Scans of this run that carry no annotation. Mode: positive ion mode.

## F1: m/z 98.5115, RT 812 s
peak_mz,Abund
97.008,9.0
96.009,70.6
90.948,4.8
90.008,2.2
88.023,3.4
88.005,4.8
87.004,100.0
86.006,6.6
82.996,2.8
77.999,15.2

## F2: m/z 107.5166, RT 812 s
peak_mz,Abund
97.965,18.6
97.007,44.1
95.023,52.5
95.009,61.0
93.020,100.0
90.905,40.7
87.005,49.1
86.028,59.3
86.006,52.5

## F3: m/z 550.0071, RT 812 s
peak_mz,Abund
539.004,3.3
538.500,7.3
538.004,4.9
537.504,4.5
536.998,4.7
528.986,2.9
528.513,3.8
527.998,11.2
527.494,14.6
526.990,100.0
526.497,5.1
525.981,4.4
517.996,4.1
504.850,2.5
496.473,3.2
492.749,2.4
491.572,2.2
486.768,2.6
483.799,3.5
457.866,2.7
456.789,2.2
453.959,3.2
434.301,2.1
378.864,2.6
341.941,3.1
329.978,2.6
322.837,2.5
318.921,2.7
247.933,6.8
222.837,2.8
205.017,2.6
156.984,2.4
151.977,2.0
133.969,15.7
115.959,14.2
95.009,2.0

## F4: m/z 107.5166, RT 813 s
peak_mz,Abund
101.980,10.3
98.950,16.9
95.009,16.9
88.954,26.1
86.007,100.0
78.002,28.7
76.996,14.4

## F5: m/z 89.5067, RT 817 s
peak_mz,Abund
87.004,100.0
86.006,2.7
77.998,12.7

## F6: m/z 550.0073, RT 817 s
peak_mz,Abund
545.956,2.4
538.502,8.3
537.002,4.4
528.994,4.3
528.499,2.7
527.992,11.3
527.490,18.2
526.992,100.0
526.493,3.0
525.991,7.0
321.932,3.0
247.928,2.4
229.920,2.3
133.969,12.8
115.959,12.9
113.965,2.5

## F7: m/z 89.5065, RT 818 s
peak_mz,Abund
87.004,100.0
86.006,3.6
77.998,12.8

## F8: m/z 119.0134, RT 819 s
peak_mz,Abund
117.021,35.0
113.964,57.7
113.103,30.1
112.979,24.4
111.966,36.6
109.005,17.1
108.917,16.3
108.016,100.0
107.996,15.4
107.949,17.1
104.941,17.9
99.947,17.1
98.950,12.2
97.949,20.3
97.012,33.3
96.012,22.8
85.943,24.4
84.999,30.1

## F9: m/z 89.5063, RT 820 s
peak_mz,Abund
88.005,2.6
87.004,100.0
86.006,5.5
77.998,12.7

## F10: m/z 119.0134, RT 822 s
peak_mz,Abund
119.013,14.3
117.013,17.5
116.964,15.6
113.964,53.3
113.937,15.6
112.981,31.2
111.018,12.3
108.018,100.0
107.032,14.3
106.014,27.3
105.951,21.4
105.008,27.9
101.005,13.6
97.015,19.5
91.050,19.5
90.903,20.1
89.963,28.6
85.944,30.5
78.927,13.6
76.934,14.3
74.954,16.2
74.935,19.5

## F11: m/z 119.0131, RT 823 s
peak_mz,Abund
119.012,24.1
115.962,6.7
114.975,9.1
113.963,39.1
112.978,7.1
112.003,7.1
111.966,10.7
109.006,8.7
108.014,100.0
97.018,9.9
96.010,37.2
95.012,11.5
94.944,8.3
90.902,10.7
89.962,8.3
85.945,11.5
85.007,16.2
76.930,13.4
74.950,11.9

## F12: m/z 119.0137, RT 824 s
peak_mz,Abund
119.013,23.6
117.016,26.4
116.972,18.9
113.960,100.0
113.847,28.3
112.982,44.4
111.966,16.0
108.963,28.3
108.943,15.1
108.912,27.4
108.014,83.0
107.016,33.0
100.945,10.4
99.947,23.6
96.009,57.5
95.011,55.7
94.941,21.7
86.019,24.5
85.946,30.2

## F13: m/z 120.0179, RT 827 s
peak_mz,Abund
120.021,8.7
117.994,10.5
113.962,15.1
111.968,28.6
110.023,9.0
109.008,12.0
108.913,7.2
108.014,100.0
102.098,8.7
99.010,10.8
97.952,6.6
97.017,26.5
93.000,7.5
89.961,7.2
88.006,31.6
87.943,8.7

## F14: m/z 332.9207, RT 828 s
peak_mz,Abund
312.872,13.0
311.899,13.0
311.817,14.4
310.908,28.4
309.902,100.0
304.935,16.3
302.902,14.4
301.846,18.6
292.910,17.2
288.867,16.7
286.871,40.0
284.882,13.0
281.907,40.0
268.898,24.2
267.905,16.3
267.029,21.9
263.897,23.7
261.880,15.3
256.140,15.3
245.884,12.6
240.905,25.6
229.904,15.3
222.901,26.5
218.906,15.3
218.846,12.1
217.900,14.9
215.895,12.1
214.886,16.7
204.890,15.3
202.026,13.0
200.902,15.8
200.853,13.5
186.880,14.0
142.956,14.0
135.946,13.0
120.960,12.1

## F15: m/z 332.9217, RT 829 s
peak_mz,Abund
331.153,13.8
326.922,13.4
311.904,41.1
310.917,37.1
309.905,100.0
309.833,13.4
308.900,25.9
307.912,19.2
301.916,12.5
297.825,14.7
292.026,13.0
291.889,34.4
291.857,15.6
288.895,14.3
286.870,38.4
282.909,13.4
281.910,46.4
273.130,14.7
268.897,15.6
267.902,22.3
266.901,17.0
263.062,12.5
261.905,16.5
255.213,14.7
249.884,13.0
245.900,18.3
227.895,12.5
222.898,44.7
204.889,17.4
193.902,16.1
190.881,17.4
180.888,15.2
176.073,12.1
163.888,19.6
132.958,14.7
98.975,13.8

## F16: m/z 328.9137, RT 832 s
peak_mz,Abund
324.927,8.5
306.922,17.4
305.898,19.5
304.929,8.2
297.889,7.9
292.922,7.4
288.902,10.8
286.904,9.2
286.130,10.3
284.884,13.1
283.883,13.8
282.883,100.0
280.930,37.2
280.882,10.0
265.864,7.7
264.932,8.2
264.871,58.2
262.918,9.7
262.880,10.0
249.926,9.2
246.861,29.2
245.068,7.4
242.882,8.2
229.892,7.2
226.894,32.6
224.936,7.2
222.897,7.9
208.886,15.9
206.900,8.7
201.867,8.7
200.861,16.7
199.868,18.2
190.870,43.1
188.917,8.7
188.873,10.8
121.011,7.4

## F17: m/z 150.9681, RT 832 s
peak_mz,Abund
150.970,27.9
148.035,8.9
146.937,11.0
144.977,4.6
141.954,12.2
140.953,100.0
136.967,8.0
133.083,9.7
132.955,37.1
132.005,11.4
131.931,11.4
128.952,8.0
128.016,11.0
126.970,58.6
126.927,10.5
119.083,12.7
116.963,8.9
113.962,14.3
108.959,12.7
107.928,8.0
107.074,12.7
105.029,8.0
99.949,5.9
90.948,13.9
84.959,8.0
82.015,8.9

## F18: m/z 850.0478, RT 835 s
peak_mz,Abund
850.048,25.7
810.001,3.6
809.006,10.9
808.332,2.9
808.002,100.0
807.908,5.1
807.872,2.6
787.654,2.3
787.586,2.3
753.658,2.5
726.694,2.4
726.071,2.9
693.998,4.7
677.104,2.3
675.989,10.5
667.087,2.8
655.964,3.3
627.975,3.5
604.966,2.8
583.967,4.2
543.958,3.1
530.729,2.4
522.792,2.5
516.588,2.5
468.786,2.3
431.942,5.7
347.938,3.9
299.933,3.0
298.918,2.2
274.956,2.8
227.916,3.7
206.978,3.8
187.941,2.8
173.995,2.2
153.016,3.5
101.006,2.8

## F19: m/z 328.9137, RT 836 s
peak_mz,Abund
305.902,11.6
304.903,17.9
301.939,9.8
290.902,13.4
284.914,10.1
283.894,17.0
282.882,100.0
281.910,15.8
280.923,31.0
280.879,16.1
279.910,11.3
266.915,13.7
265.876,35.1
264.870,48.5
262.915,22.3
254.888,12.5
246.865,10.1
240.915,10.4
238.916,13.1
238.891,10.1
229.893,12.2
226.890,51.8
219.878,9.2
218.873,16.7
214.885,8.9
208.881,35.7
204.886,18.2
202.890,11.0
202.870,10.7
200.868,19.9
190.874,26.2
185.130,8.9
178.874,16.7
158.008,14.3
116.986,9.8
98.976,13.4

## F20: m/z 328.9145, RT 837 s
peak_mz,Abund
321.841,8.6
307.916,11.2
306.926,12.0
306.890,13.2
305.895,21.8
300.937,9.2
288.904,16.6
287.893,8.6
285.927,8.6
284.883,12.0
282.910,17.2
282.880,100.0
281.927,27.5
280.923,12.0
280.890,23.2
278.890,10.3
268.058,9.5
264.927,14.0
264.900,9.5
264.870,28.7
263.054,14.3
262.915,13.8
253.925,8.6
244.899,10.3
237.874,9.7
236.890,10.6
226.896,47.0
226.054,8.6
220.906,12.6
206.928,11.7
190.870,41.0
188.876,13.2
182.940,10.9
177.879,9.7
156.930,8.6
97.098,8.6

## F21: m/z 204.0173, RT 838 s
peak_mz,Abund
193.984,15.4
190.955,15.9
186.034,10.7
181.992,36.5
180.985,19.2
179.972,7.9
178.997,8.9
178.203,13.1
176.991,16.4
175.975,11.7
165.012,15.4
164.118,12.6
164.026,10.7
163.976,13.1
162.967,13.1
161.963,22.9
159.968,9.8
158.976,18.7
156.985,6.5
154.966,13.5
151.963,6.5
151.040,14.5
149.981,7.5
145.006,13.5
143.973,15.0
141.961,23.8
140.965,29.4
139.969,11.2
137.960,8.4
132.959,24.8
131.959,15.0
121.964,100.0
120.962,15.4
102.966,9.8

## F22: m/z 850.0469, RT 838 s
peak_mz,Abund
850.052,35.4
809.998,6.4
809.012,13.5
807.996,100.0
784.499,3.1
777.591,2.9
773.308,3.3
764.895,3.1
755.509,3.2
751.591,3.3
717.548,3.4
693.997,6.8
676.977,3.5
675.978,12.9
675.924,2.9
585.130,3.1
563.963,6.0
552.008,3.8
541.982,2.8
503.021,3.3
451.952,4.4
439.989,3.1
431.939,2.8
328.966,3.1
319.938,4.5
299.933,4.1
269.943,3.3
248.921,2.9
245.937,6.4
230.929,3.5
227.941,3.2
225.930,3.2
207.946,3.1
193.998,3.3
185.945,2.9
145.065,3.3

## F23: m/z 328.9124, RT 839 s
peak_mz,Abund
324.917,8.6
311.232,9.2
306.921,36.8
293.122,8.6
288.923,9.2
283.927,9.5
283.885,24.0
282.925,20.3
282.886,100.0
280.923,10.9
267.980,8.6
266.894,8.6
264.875,37.3
263.898,11.1
252.887,11.7
246.867,17.0
243.987,10.3
240.910,28.1
238.912,10.9
236.878,9.5
229.894,10.9
226.891,29.2
222.895,10.6
216.907,12.3
216.873,10.6
208.883,14.2
206.889,11.1
206.019,8.4
204.888,12.5
200.872,8.4
190.873,24.8
180.886,14.8
170.906,9.2
169.123,8.9
141.959,9.2
139.990,9.5

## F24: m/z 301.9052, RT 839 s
peak_mz,Abund
297.908,22.9
296.899,100.0
295.853,8.8
294.941,10.1
289.959,8.8
278.884,28.3
277.845,13.1
276.932,9.4
276.902,15.1
266.901,9.8
261.034,9.8
258.864,16.5
254.846,12.1
252.890,9.1
251.914,8.4
243.881,10.4
240.908,26.3
239.995,10.1
238.951,10.1
234.886,8.8
227.011,9.1
222.902,32.7
214.882,16.2
213.877,8.8
211.882,9.1
209.950,10.4
208.881,21.5
205.884,10.1
204.889,22.6
200.869,8.8
197.891,10.1
188.876,14.8
168.993,10.8
162.876,10.4
132.959,10.1
131.931,9.1

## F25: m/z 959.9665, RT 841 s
peak_mz,Abund
959.958,100.0
957.999,69.3
957.938,9.4
921.996,14.9
920.426,7.3
915.536,10.3
909.706,9.7
901.820,12.5
889.709,8.8
882.148,9.7
880.583,7.0
858.601,8.2
839.282,7.3
830.002,9.7
825.969,23.7
815.764,9.7
797.652,7.0
795.700,7.0
789.992,12.8
763.627,7.3
744.438,9.7
705.154,7.0
694.748,7.0
691.145,7.3
688.641,8.5
671.029,8.5
669.211,7.0
526.693,7.0
433.950,7.0
423.857,7.6
373.091,8.5
352.900,7.0
287.817,7.3
262.975,7.6
250.909,7.3
210.053,7.0

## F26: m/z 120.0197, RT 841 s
peak_mz,Abund
118.013,20.5
117.970,8.2
117.045,12.0
117.016,20.2
113.963,45.9
111.968,32.5
109.947,12.0
108.014,100.0
105.014,10.6
99.009,12.7
97.953,25.3
97.016,38.0
96.010,13.7
92.900,10.3
91.968,7.9
90.002,12.0
87.004,10.3
74.955,7.2

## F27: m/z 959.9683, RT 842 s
peak_mz,Abund
959.961,94.6
957.985,100.0
955.963,9.8
940.982,13.4
922.019,21.9
920.834,9.4
911.582,11.6
877.510,10.7
866.872,13.4
856.598,16.5
841.230,10.7
833.116,9.4
827.126,11.6
826.165,14.3
817.643,10.7
806.961,12.1
798.591,10.7
788.636,10.3
779.600,12.5
754.884,14.3
711.930,9.4
697.273,9.8
692.027,15.2
638.513,11.6
635.594,9.8
607.970,9.8
603.371,13.4
602.922,9.4
588.734,9.8
496.971,14.7
370.860,11.6
321.919,13.8
285.230,17.9
272.936,10.3
269.955,9.4
228.913,9.4

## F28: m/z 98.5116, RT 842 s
peak_mz,Abund
97.009,2.5
96.009,51.2
95.011,6.1
90.946,2.2
88.004,3.7
87.004,100.0
86.006,4.2
82.998,2.6
77.998,14.6

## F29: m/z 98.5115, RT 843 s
peak_mz,Abund
97.011,6.0
96.009,70.5
88.004,3.3
87.004,100.0
86.007,3.3
82.997,3.0
77.998,16.5

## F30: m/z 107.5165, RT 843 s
peak_mz,Abund
95.012,68.0
92.958,9.0
90.962,11.5
89.965,22.1
89.061,27.1
87.973,14.8
87.063,29.5
87.003,52.4
86.005,100.0
79.021,23.8

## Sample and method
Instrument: maXis
Run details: run type: blank
Study: CalTech murine model autism study
MassIVE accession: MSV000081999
